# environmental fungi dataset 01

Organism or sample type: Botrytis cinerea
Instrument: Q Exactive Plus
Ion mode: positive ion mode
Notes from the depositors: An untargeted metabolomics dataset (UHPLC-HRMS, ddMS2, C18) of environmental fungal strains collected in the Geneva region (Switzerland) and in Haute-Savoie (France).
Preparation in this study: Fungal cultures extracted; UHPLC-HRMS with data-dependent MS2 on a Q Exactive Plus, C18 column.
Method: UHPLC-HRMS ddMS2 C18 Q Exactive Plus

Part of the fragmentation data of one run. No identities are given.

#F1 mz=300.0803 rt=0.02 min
269.9970/1000,286.0289/667,91.0580/460,284.0508/396,73.0477/271,268.9970/218,92.0573/178,228.0411/163,93.0547/93,74.0471/64,75.0445/50,220.2504/48,230.0215/47,227.0409/44

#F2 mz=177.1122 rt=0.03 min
61.0293/1000,149.0236/944,89.0604/725,167.0555/331,169.0348/204,65.9168/170,65.9205/161,107.0859/54,81.0707/47,65.0392/43,149.0442/41

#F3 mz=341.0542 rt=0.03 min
91.0581/1000,341.0542/521,73.0477/422,285.0097/396,268.9780/218,324.9872/28,303.0193/27,93.0375/27,266.9990/22,61.0113/22,299.0612/21,62.9908/20,336.2437/18,97.9382/17

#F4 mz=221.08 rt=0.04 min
91.0580/1000,73.0476/494,167.0554/335,169.0348/258,181.0715/213,195.0865/140,65.9682/128,149.0449/102,193.1585/65,57.0706/60,151.0239/49,165.0914/33,111.0804/28,197.0668/24

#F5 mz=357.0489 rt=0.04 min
91.0580/1000,73.0475/449,343.0002/99,324.9870/73,170.8509/44,95.1291/44

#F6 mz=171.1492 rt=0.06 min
171.1494/1000,89.0716/649,72.0452/631,83.0862/170,55.0552/139,69.0705/32,149.8631/15,81.0708/14,53.0807/12

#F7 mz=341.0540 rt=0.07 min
91.0580/1000,341.0547/513,73.0476/448,285.0100/309,268.9789/210,324.9884/37,299.0608/33,61.0113/29,303.0205/27,269.0064/25

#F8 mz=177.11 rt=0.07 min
61.0293/1000,149.0235/930,89.0604/494,167.0551/323,169.0349/182,149.0448/58,121.0290/56,107.0528/50,128.0322/32,111.0460/27,54.0069/26,144.0935/25

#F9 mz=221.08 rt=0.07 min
91.0581/1000,73.0476/528,167.0556/393,169.0347/253,181.0707/180,149.0449/89,195.0873/66,57.0706/44,151.0240/32,197.0670/27,193.1588/26,81.0704/26,75.0267/25,100.9129/19

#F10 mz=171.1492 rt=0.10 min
171.1494/1000,89.0716/608,72.0452/592,83.0863/158,55.0551/142,69.0706/70,76.0583/16,97.1013/13

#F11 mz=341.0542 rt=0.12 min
91.0580/1000,341.0547/489,73.0476/403,285.0092/267,268.9789/243,324.9870/31,303.0196/26,266.9989/24,188.0659/18,105.0733/16,61.0110/16,75.0270/15,93.0372/14,88.9843/14

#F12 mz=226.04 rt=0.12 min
226.0429/1000,212.0089/260,210.0306/60,210.0117/45,211.0086/29,93.0547/23,92.0574/18,208.0314/16,91.0578/15,74.0473/15,120.0563/13

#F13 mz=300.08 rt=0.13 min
269.9970/1000,286.0284/722,91.0581/498,284.0500/429,73.0476/204,93.0548/153,268.9983/82,92.0573/82,74.0470/70,226.0443/68,227.0409/67,282.0530/64,267.9974/58,74.0509/56

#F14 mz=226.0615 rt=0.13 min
226.0627/1000,212.0098/298,210.0308/142,210.0115/90,93.0548/48,211.0087/44,73.0476/38,91.0580/36,164.0773/25

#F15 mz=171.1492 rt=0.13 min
171.1494/1000,89.0716/586,72.0452/583,83.0863/176,55.0551/146,69.0706/68,93.0581/17,57.0705/17,135.1169/15,97.1017/15,129.8510/12,94.8744/11,107.0752/10

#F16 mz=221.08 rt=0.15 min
91.0581/1000,73.0476/530,167.0554/348,169.0347/231,181.0715/187,195.0870/126,149.0456/108,193.1588/72,151.0245/58,165.0913/31,137.0963/25,93.0375/25,197.0668/24,171.0154/20

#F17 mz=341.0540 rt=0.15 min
91.0580/1000,341.0548/419,73.0476/371,285.0095/290,268.9787/223,299.0625/55,324.9875/55,61.0114/25,75.0266/21,303.0192/20,270.9615/14,270.9916/13,275.7217/13

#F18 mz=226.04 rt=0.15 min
226.0430/1000,212.0091/198,210.0307/89,65.9606/80,210.0117/51,65.9644/38,73.0474/34,91.0579/33,211.0077/21,209.2293/20,74.0470/17,179.1301/16,74.0508/16,146.1355/15

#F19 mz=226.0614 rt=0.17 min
226.0628/1000,212.0086/286,210.0311/84,210.0130/49,211.0091/43,91.0578/38,208.0317/32,93.0549/19,109.0296/19,107.0501/17

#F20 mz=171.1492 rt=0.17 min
171.1493/1000,89.0716/612,72.0452/587,83.0863/176,55.0551/118,69.0706/46,107.0858/12,147.8820/10

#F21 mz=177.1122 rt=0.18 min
61.0293/1000,149.0235/651,89.0604/445,167.0556/309,169.0349/163,149.0450/53,121.0288/42,53.0330/28

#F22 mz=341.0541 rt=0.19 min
91.0580/1000,341.0545/564,73.0476/407,285.0096/358,268.9784/203,324.9861/44,303.0215/30,79.1006/26,299.0615/23,80.9871/20

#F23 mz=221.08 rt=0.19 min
91.0580/1000,73.0476/567,167.0558/405,169.0348/268,181.0711/251,195.0868/135,149.0454/88,193.1594/85,151.0246/63,111.0808/63,57.0708/38,165.0914/32,153.0908/32,175.1489/27

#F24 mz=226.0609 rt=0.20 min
226.0625/1000,212.0093/293,210.0308/155,211.0094/48,91.0579/46,92.0570/45,210.0118/40,73.0479/33,172.0324/25

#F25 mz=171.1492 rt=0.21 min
72.0452/1000,171.1493/898,89.0715/637,83.0862/282,55.0551/234,71.9409/86,72.9379/84,53.9399/83,119.0195/49,69.0708/48,147.9693/46,94.0614/25,93.0580/24,133.1110/20

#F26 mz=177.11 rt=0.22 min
128.9510/1000,146.9615/928,55.9353/672,153.9561/452,135.9455/386,139.0183/312,149.0234/297,125.9611/252,72.9379/241,158.9617/235,90.9484/223,88.9691/220,107.9508/133,121.0081/133

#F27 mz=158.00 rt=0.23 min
125.0028/1000,97.0082/514,106.9924/263,78.9977/146,139.0183/44,158.0030/28,111.9691/19,111.0236/17,60.9872/15,148.0185/14,121.0080/14,129.9789/10,102.0918/10

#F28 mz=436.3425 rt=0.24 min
149.0236/1000,391.2848/414,71.0862/253,57.0707/151,279.1591/140,167.0345/89,81.9443/40

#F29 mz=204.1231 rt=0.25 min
85.0291/1000,204.1231/519,60.0816/160,145.0496/151,144.1022/28,158.1171/12,57.0343/11

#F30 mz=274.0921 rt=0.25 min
130.0500/1000,97.0289/865,238.0710/814,256.0815/411,84.0450/384,226.0709/317,274.0923/209,142.0500/175,192.0657/167,109.0288/148,114.0553/120,154.0499/99,164.0705/97,81.0341/66

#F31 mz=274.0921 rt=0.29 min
130.0500/1000,238.0710/852,97.0289/774,256.0815/449,84.0451/410,226.0711/299,274.0923/200,142.0499/183,192.0657/167,109.0288/132,114.0553/116,164.0707/114,154.0500/87,70.0657/85

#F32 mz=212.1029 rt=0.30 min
195.0765/1000,125.0711/495,212.1035/390,153.0658/95,70.0659/93,166.0976/88,138.1026/27,184.1083/25,195.1123/23,84.0814/20,194.0814/15,120.0811/12

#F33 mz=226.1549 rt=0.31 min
209.1285/1000,226.1550/908,125.0712/353,70.0659/245,84.0815/156,154.0737/77,181.1335/47,112.0759/25,153.0659/21,98.0604/20,130.0501/20,129.1022/16,84.0452/16,97.0765/14

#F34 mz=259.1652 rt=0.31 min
259.1656/1000,84.0814/517,213.1234/385,241.1546/255,100.0761/204,84.0451/84,112.0508/55,195.1127/51,144.1018/44,70.0660/44,126.0917/44,108.0812/44,116.0709/36,83.0498/35

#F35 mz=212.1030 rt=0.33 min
195.0766/1000,212.1033/652,125.0712/508,166.0976/235,70.0659/119,153.0659/87,138.1027/68,184.1082/24,84.0813/21,120.0812/16,96.0812/12,121.0762/12

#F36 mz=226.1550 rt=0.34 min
209.1286/1000,226.1551/979,125.0712/355,70.0659/250,84.0814/172,154.0736/76,181.1336/55,112.0761/29,153.0659/20,98.0606/19,129.1022/19,212.0105/14,97.0767/14,136.1124/10

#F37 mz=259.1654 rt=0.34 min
259.1653/1000,241.1547/303,100.0762/210,84.0815/207,213.1232/136,144.1021/58,126.0914/51,108.0812/49,116.0709/48,86.0970/45,84.0451/44,70.0659/41,99.0447/40,83.0498/38

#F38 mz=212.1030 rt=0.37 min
212.1032/1000,195.0766/651,166.0976/390,125.0712/312,70.0652/117,138.1028/101,107.0496/58,120.0811/52,72.0808/51,153.0660/47,184.1082/45,84.0815/38,136.0760/29,121.0763/18

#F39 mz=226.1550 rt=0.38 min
209.1285/1000,226.1550/924,125.0711/323,70.0659/237,84.0814/156,154.0738/77,181.1335/53,153.0660/21,120.0812/20,112.0759/18,129.1022/17,212.0097/15,98.0605/14

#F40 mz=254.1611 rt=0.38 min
254.1611/1000,195.1128/574,167.1179/139,70.0659/124,125.0711/114,98.0605/97,194.1289/86,237.1344/37,122.0967/20,166.1339/11,97.0767/11,212.1395/10,86.0972/10,84.0812/9

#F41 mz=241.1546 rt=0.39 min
241.1546/1000,100.0762/286,169.0971/189,126.0915/107,84.0814/98,58.0660/74,70.0659/42,108.0812/40,83.0499/38,82.0658/31,223.1447/31,98.0606/26,74.0608/25,96.0812/21

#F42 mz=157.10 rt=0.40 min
115.0869/1000,70.0659/316,157.0972/111,139.0866/45,86.0971/36,97.0765/29,53.9399/26,126.9557/25,144.9662/22,115.9644/19,70.9425/15,151.9604/14,69.0707/14,133.9499/13

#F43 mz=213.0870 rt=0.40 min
195.0764/1000,125.0711/645,70.0659/144,153.0658/126,88.0762/39,186.0661/29,72.0815/25,86.0969/22,168.0553/21,84.0815/19,185.1286/15,170.0710/13,156.0764/12,110.0718/12

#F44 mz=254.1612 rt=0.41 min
254.1611/1000,195.1128/585,167.1180/129,125.0711/105,70.0659/104,98.0605/90,194.1288/66,237.1344/35,122.0967/18,97.0764/11

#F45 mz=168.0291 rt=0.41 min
168.0292/1000,140.0343/774,94.0293/156,112.0397/49,122.0237/23,137.0598/22,150.0551/13,122.0602/10,124.0394/9

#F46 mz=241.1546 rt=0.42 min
241.1547/1000,100.0762/460,169.0972/215,126.0916/137,84.0814/83,58.0660/66,83.0498/60,108.0811/47,223.1442/38,74.0608/38,70.0659/37,82.0658/36,55.0551/32,198.1128/29

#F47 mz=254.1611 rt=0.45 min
254.1612/1000,195.1129/569,167.1180/132,125.0712/106,70.0659/98,98.0606/87,194.1289/69,237.1350/46,122.0965/10,97.0761/8

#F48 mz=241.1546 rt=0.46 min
241.1547/1000,100.0762/513,169.0972/229,126.0916/151,84.0815/96,83.0497/66,108.0813/51,74.0607/45,82.0658/44,58.0659/42,223.1452/39,70.0659/32,55.0552/32,96.0816/28

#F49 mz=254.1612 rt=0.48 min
254.1612/1000,195.1129/593,167.1180/123,70.0659/107,125.0712/105,98.0606/95,194.1290/69,237.1347/32,122.0963/15,116.0707/15,97.0766/6

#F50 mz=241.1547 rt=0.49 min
241.1547/1000,100.0762/502,169.0971/226,126.0916/149,84.0815/100,83.0499/77,70.0658/49,98.0605/49,58.0660/47,82.0659/45,55.0551/44,108.0812/42,74.0609/41,223.1442/41

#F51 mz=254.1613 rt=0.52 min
254.1612/1000,195.1129/628,167.1180/149,125.0712/137,70.0659/128,98.0606/92,194.1289/76,237.1349/37,84.0813/20,72.0817/20,120.0809/15,86.0969/15,122.0967/15,116.0709/12

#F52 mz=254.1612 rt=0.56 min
254.1613/1000,195.1129/619,70.0659/136,167.1180/122,125.0713/107,98.0605/93,194.1295/71,237.1359/44,230.9834/39,84.0814/23,86.0970/22,120.0812/18,72.0813/17,212.9723/10

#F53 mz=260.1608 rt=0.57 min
242.1498/1000,86.0971/808,84.0450/601,243.1340/514,197.1285/387,83.0610/377,132.1021/319,84.0814/317,143.1180/267,129.1022/119,147.1133/98,70.0660/89,56.0503/80,101.0716/75

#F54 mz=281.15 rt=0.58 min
72.0816/1000,266.9993/370,91.0581/191,182.0813/177,73.0476/120,281.1496/116,55.0551/76,136.0757/67,225.0431/64,165.0548/48,84.0815/40,86.0972/37,120.0811/37,223.0272/36

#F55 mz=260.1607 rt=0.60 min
242.1498/1000,86.0971/794,84.0450/575,143.1180/521,243.1341/485,83.0610/399,197.1285/392,132.1020/276,84.0814/229,171.1127/164,70.0659/102,129.1022/70,260.1609/66,196.1445/66

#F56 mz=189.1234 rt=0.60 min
86.0971/1000,132.1021/729,143.1180/502,189.1240/57,171.1129/14,168.0561/11

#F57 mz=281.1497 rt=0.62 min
72.0815/1000,266.9991/304,136.0757/193,182.0811/179,91.0583/157,281.1495/136,73.0476/96,55.0551/66,225.0431/60,165.0546/32,223.0274/28,86.0970/27,84.0817/27,72.9378/24

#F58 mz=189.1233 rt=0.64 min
86.0971/1000,132.1020/687,143.1179/489,189.1234/61,171.1123/11,121.9729/11

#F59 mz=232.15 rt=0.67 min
85.0291/1000,173.0809/181,60.0816/97,84.0813/24,144.1021/22,70.0658/21,71.0499/15,86.0970/15,72.0816/14,186.0225/14,57.0343/13

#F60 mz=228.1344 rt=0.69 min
211.1077/1000,141.1023/342,169.0972/190,85.0402/184,113.1076/170,84.0814/90,86.0970/86,70.0658/72,113.0348/66,210.1683/45,96.0813/43,69.0706/42,129.1022/34,72.0816/33

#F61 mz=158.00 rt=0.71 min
125.0027/1000,97.0081/502,106.9924/273,78.9977/141,139.0182/50,158.0029/27,112.0763/23,111.9686/19,148.0189/18,102.0917/16,111.0237/15,116.9863/15,70.0660/15,84.0814/14

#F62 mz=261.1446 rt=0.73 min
243.1339/1000,86.0971/946,197.1285/835,84.0451/816,132.1020/626,102.0552/156,84.0815/99,225.1235/97,56.0503/92,70.0659/91,149.0234/83,87.1002/82,120.0807/39,129.0659/34

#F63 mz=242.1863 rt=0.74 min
242.1861/1000,225.1597/889,84.0814/243,86.0970/233,141.1023/151,197.1647/116,113.1075/108,85.0403/108,112.0761/90,129.1024/65,69.0706/57,152.1435/56,70.0659/47,96.0811/47

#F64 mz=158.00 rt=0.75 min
125.0028/1000,97.0082/508,106.9924/283,78.9977/159,139.0183/47,158.0030/25,112.0763/18,102.0919/18,111.0236/16,148.0187/16,121.0076/15,111.9687/15,70.0658/14,98.9759/11

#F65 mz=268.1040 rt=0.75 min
136.0619/1000,152.0568/979,136.0397/197,268.1048/147,208.0606/118,86.0971/113,110.0605/112,180.0656/97,84.0813/86,226.0711/81,162.0550/78,226.1501/63,154.0502/54,153.0410/51

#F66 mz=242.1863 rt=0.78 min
242.1861/1000,225.1597/914,84.0814/200,86.0970/158,141.1023/144,197.1648/114,113.1077/113,85.0402/88,112.0760/79,152.1436/58,129.1023/39,113.0349/38,69.0707/31,169.0968/30

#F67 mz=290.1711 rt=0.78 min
86.0971/1000,159.0764/881,131.0816/667,74.0608/528,132.1020/411,86.0607/324,113.0713/299,272.1606/222,201.1234/156,70.0658/145,96.0449/143,173.1281/133,177.0870/131,69.0455/104

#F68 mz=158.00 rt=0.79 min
125.0028/1000,97.0081/509,106.9924/280,78.9977/156,139.0182/52,158.0028/23,111.9689/23,121.0082/18,111.0235/18,148.0184/17,112.0760/17,134.9966/14,60.9875/14,102.0919/12

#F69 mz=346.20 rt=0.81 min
86.0971/1000,213.1599/864,72.0815/855,185.1649/728,346.1986/160,247.1294/147,70.0658/99,55.0551/79,84.0813/26,233.1139/26,69.0707/23,104.1138/16,72.8862/15

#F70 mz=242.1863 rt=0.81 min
242.1862/1000,225.1598/981,84.0814/207,86.0970/163,141.1023/150,113.1077/130,197.1648/117,137.0235/76,85.0402/69,112.0761/65,152.1433/59,129.1026/51,113.0350/46,69.0707/33

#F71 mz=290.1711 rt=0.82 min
86.0970/1000,159.0765/937,131.0816/703,74.0608/606,132.1020/498,113.0713/364,86.0607/321,272.1605/267,96.0449/170,177.0873/141,290.1714/129,201.1232/128,173.1289/105,70.0659/95

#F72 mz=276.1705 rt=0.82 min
276.1708/1000,259.1441/883,91.0548/340,120.0810/258,84.0814/250,231.1496/102,175.0865/98,86.0970/90,129.1024/74,132.1020/54,112.0760/51,186.1277/48,203.0815/45,130.0652/42

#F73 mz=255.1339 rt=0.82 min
175.1230/1000,148.1121/677,84.0814/157,237.1234/134,158.0965/101,94.0657/100,219.1127/80,120.0810/66,176.1068/65,82.0658/58,133.0888/36,132.0810/29,96.0813/28,56.0503/26

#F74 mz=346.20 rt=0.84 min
86.0971/1000,72.0815/836,213.1598/833,185.1650/726,346.1981/211,247.1284/110,66.0315/90,233.1132/68,55.0550/51,70.0657/38,84.0814/38,129.1024/16,299.9911/11,338.9448/10

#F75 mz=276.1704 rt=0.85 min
276.1708/1000,259.1442/800,91.0548/409,120.0811/315,84.0814/239,231.1493/122,175.0865/114,86.0969/95,129.1024/67,186.1282/62,112.0759/62,70.0658/60,130.0653/59,203.0816/26

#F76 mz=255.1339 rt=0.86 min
175.1231/1000,148.1121/634,84.0815/159,237.1232/129,158.0966/109,219.1130/92,94.0656/87,176.1071/72,120.0810/60,82.0658/56,133.0889/40,163.1228/31,146.0966/29,143.0731/27

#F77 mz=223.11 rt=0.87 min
209.0116/1000,120.0810/384,166.0863/231,207.0321/218,91.0579/183,73.0476/182,177.1025/127,191.0013/62,65.9381/55,192.9797/36,65.9344/25,169.0347/19,176.9851/13,149.0233/13

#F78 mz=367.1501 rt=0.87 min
349.1393/1000,229.0973/552,367.1491/395,146.0602/391,188.0706/334,144.0810/285,332.1123/240,156.0808/230,118.0653/224,130.0654/190,331.1305/127,276.1232/119,168.0810/119,132.0810/116

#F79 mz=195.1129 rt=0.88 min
195.1128/1000,70.0659/494,98.0606/240,55.9353/22,136.0477/13,84.0815/12,89.0604/9,135.0443/8,171.9815/5

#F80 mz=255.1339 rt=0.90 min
175.1230/1000,148.1121/712,84.0814/198,237.1235/153,158.0971/131,94.0657/102,120.0810/100,219.1132/86,176.1071/66,213.9230/59,82.0657/57,70.0658/55,96.0812/45,143.0732/22

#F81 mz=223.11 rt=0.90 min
209.0116/1000,120.0811/253,73.0476/253,207.0316/244,166.0863/191,91.0580/178,65.9352/96,177.1021/67,191.0005/25,149.0234/24,196.9745/24,192.9804/20,72.0814/19,75.0269/17

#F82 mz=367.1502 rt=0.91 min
349.1397/1000,229.0971/642,367.1483/405,146.0601/397,188.0705/344,332.1126/257,144.0808/223,130.0654/195,156.0810/194,331.1264/179,118.0655/171,132.0809/137,276.1232/125,84.0449/121

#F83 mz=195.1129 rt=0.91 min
195.1127/1000,70.0659/472,98.0606/238,55.9352/15,136.0474/15,84.0815/13,139.0179/10,89.0602/9,151.1223/5

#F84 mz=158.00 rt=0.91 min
125.0028/1000,97.0081/488,106.9924/259,78.9977/136,139.0183/44,130.0650/33,112.0763/31,111.9692/20,111.0237/18,102.0921/18,158.0026/18,148.0186/15,121.0079/13,60.9876/12

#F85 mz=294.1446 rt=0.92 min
276.1342/1000,120.0811/951,84.0451/588,277.1187/520,83.0610/502,166.0863/430,231.1129/346,70.0659/182,86.0971/134,84.0813/129,55.9352/107,72.0815/104,101.0713/96,294.1455/87

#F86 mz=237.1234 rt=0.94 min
166.0863/1000,120.0811/772,213.9227/139,237.1235/118,175.1230/75,191.1181/73,148.1121/60,70.0659/57,84.0814/50,86.0971/45,139.0181/44,183.9117/33,103.0546/30,203.9387/30

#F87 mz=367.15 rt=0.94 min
349.1393/1000,229.0974/554,367.1507/394,188.0705/331,146.0601/326,332.1119/230,144.0807/212,156.0807/201,84.0452/176,118.0655/157,331.1295/152,130.0655/143,70.0659/136,276.1238/124

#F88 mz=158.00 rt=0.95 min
125.0027/1000,97.0081/473,106.9924/271,78.9977/152,139.0182/41,158.0030/22,121.0076/20,111.9688/20,111.0236/17,130.0652/17,148.0187/16,60.9875/14,102.0918/14,112.0760/13

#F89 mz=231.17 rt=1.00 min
86.0971/1000,72.0816/471,231.1707/127,70.0660/110,128.9509/84,146.9615/61,55.9353/54,158.9612/52,185.1652/44,118.0866/43,55.0551/39,176.9721/39,174.0224/36,132.1021/29

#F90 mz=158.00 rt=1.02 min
125.0027/1000,97.0081/515,106.9924/259,78.9977/151,139.0182/46,158.0029/22,148.0188/21,111.0237/20,111.9689/18,121.0077/16,60.9874/14,102.0917/13,112.0760/12,130.0650/10

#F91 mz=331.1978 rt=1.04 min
86.0971/1000,132.1021/627,313.1875/577,200.1029/576,84.0450/448,83.0611/416,72.0816/385,186.1239/295,331.1981/294,214.1190/238,89.0716/230,182.0930/225,155.0816/212,154.0979/200
